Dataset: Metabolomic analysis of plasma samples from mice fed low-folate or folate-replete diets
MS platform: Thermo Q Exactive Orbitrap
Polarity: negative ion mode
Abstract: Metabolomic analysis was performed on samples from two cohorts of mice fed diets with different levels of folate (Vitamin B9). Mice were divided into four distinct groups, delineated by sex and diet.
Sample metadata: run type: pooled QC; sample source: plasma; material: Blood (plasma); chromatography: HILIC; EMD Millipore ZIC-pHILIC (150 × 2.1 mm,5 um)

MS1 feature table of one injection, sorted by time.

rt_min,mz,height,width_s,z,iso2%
8.57,160.842,1.2e5,13,-,-
8.57,346.880,8.0e4,15,-,-
8.57,329.153,7.3e4,9,-,-
8.57,269.901,6.8e4,13,-,-
8.57,162.843,6.0e4,9,-,-
8.57,260.919,5.9e4,13,-,-
8.57,159.846,5.1e4,12,-,-
8.57,99.009,5.1e4,24,-,-
8.57,152.872,4.7e4,8,-,-
8.57,221.183,4.0e4,131,-,-
8.57,144.870,3.8e4,7,-,-
8.57,442.868,3.8e4,18,-,-
8.57,419.934,3.8e4,7,-,-
8.57,281.151,3.6e4,89,-,-
8.57,154.881,3.6e4,7,-,-
8.57,284.776,3.3e4,6,-,-
8.57,372.866,3.1e4,9,-,-
8.57,439.877,3.0e4,11,-,-
8.57,196.904,2.7e4,25,-,-
8.57,272.896,2.6e4,8,-,-
8.57,178.824,2.5e4,21,-,-
8.57,302.929,2.4e4,14,-,-
8.57,110.899,2.4e4,11,-,-
8.57,140.873,2.2e4,7,-,-
8.57,108.938,1.9e4,7,-,-
8.57,371.869,1.8e4,9,-,-
8.59,329.923,1.3e5,9,-,-
8.59,228.994,1.3e5,17,-,-
8.59,259.921,1.1e5,9,-,-
8.59,162.840,1.1e5,12,-,-
8.59,152.884,9.3e4,9,-,-
8.59,417.181,7.8e4,12,-,-
8.59,270.798,7.7e4,8,-,-
8.59,304.017,7.6e4,9,-,-
8.59,275.936,7.3e4,12,-,-
8.59,650.142,6.7e4,8,1,60
8.59,440.873,6.3e4,9,-,-
8.59,198.089,6.2e4,12,-,-
8.59,161.843,5.9e4,13,-,-
8.59,164.840,5.7e4,9,-,-
8.59,363.972,5.2e4,9,-,-
8.59,146.867,5.1e4,6,-,-
8.59,230.905,5.0e4,5,-,-
8.59,361.975,5.0e4,9,-,-
8.59,193.816,4.0e4,13,-,-
8.59,348.877,3.8e4,14,-,-
8.59,331.150,3.6e4,7,-,-
8.59,807.200,3.6e4,17,-,-
8.59,419.178,3.3e4,7,-,-
8.59,396.855,3.1e4,14,-,-
8.59,316.903,3.0e4,7,-,-
8.59,272.796,2.9e4,6,-,-
8.59,155.912,2.8e4,7,-,-
8.59,379.910,2.6e4,8,-,-
8.59,199.954,2.6e4,22,-,-
8.59,154.869,2.5e4,9,-,-
8.59,177.845,2.5e4,12,-,-
8.59,203.057,2.3e4,8,-,-
8.59,386.183,2.2e4,9,-,-
8.59,139.015,2.2e4,14,-,-
8.59,311.115,2.1e4,8,-,-
8.59,269.104,2.1e4,13,-,-
8.59,368.884,2.0e4,13,-,-
8.61,150.887,9.4e4,9,-,-
8.61,96.922,9.3e4,11,-,-
8.61,215.812,8.9e4,41,-,-
8.61,210.939,6.9e4,15,-,-
8.61,266.804,5.4e4,8,-,-
8.61,201.803,5.1e4,17,-,-
8.61,388.879,5.0e4,11,-,-
8.61,142.999,4.5e4,20,-,-
8.61,135.895,3.7e4,14,-,-
8.61,423.928,3.1e4,7,-,-
8.61,164.837,2.4e4,7,-,-
8.61,176.830,1.8e4,18,-,-
8.63,306.014,5.6e4,12,-,-
8.63,222.810,5.4e4,40,-,-
8.63,108.902,3.6e4,11,-,-
8.63,271.898,2.9e4,11,-,-
8.63,454.813,2.6e4,11,-,-
8.63,144.046,2.2e4,82,-,-
8.63,365.970,2.1e4,8,-,-
8.63,311.126,1.7e4,6,-,-
8.65,318.011,4.6e4,7,-,-
8.65,221.083,2.0e4,6,-,-
8.65,95.005,1.6e4,59,-,-
8.67,138.860,1.2e5,21,-,-
8.67,226.010,5.5e4,13,-,-
8.67,125.061,2.1e4,17,-,-
8.67,250.948,1.9e4,15,-,-
8.69,224.014,1.2e5,13,-,-
8.69,218.806,1.1e5,41,-,-
8.69,217.808,7.9e4,33,-,-
8.69,215.043,6.8e4,8,-,-
8.69,418.967,5.7e4,7,-,-
8.69,340.990,3.6e4,9,-,-
8.69,420.963,2.1e4,7,-,-
8.69,221.843,2.0e4,5,-,-
8.69,118.970,1.6e4,6,-,-
8.71,222.805,6.3e4,39,-,-
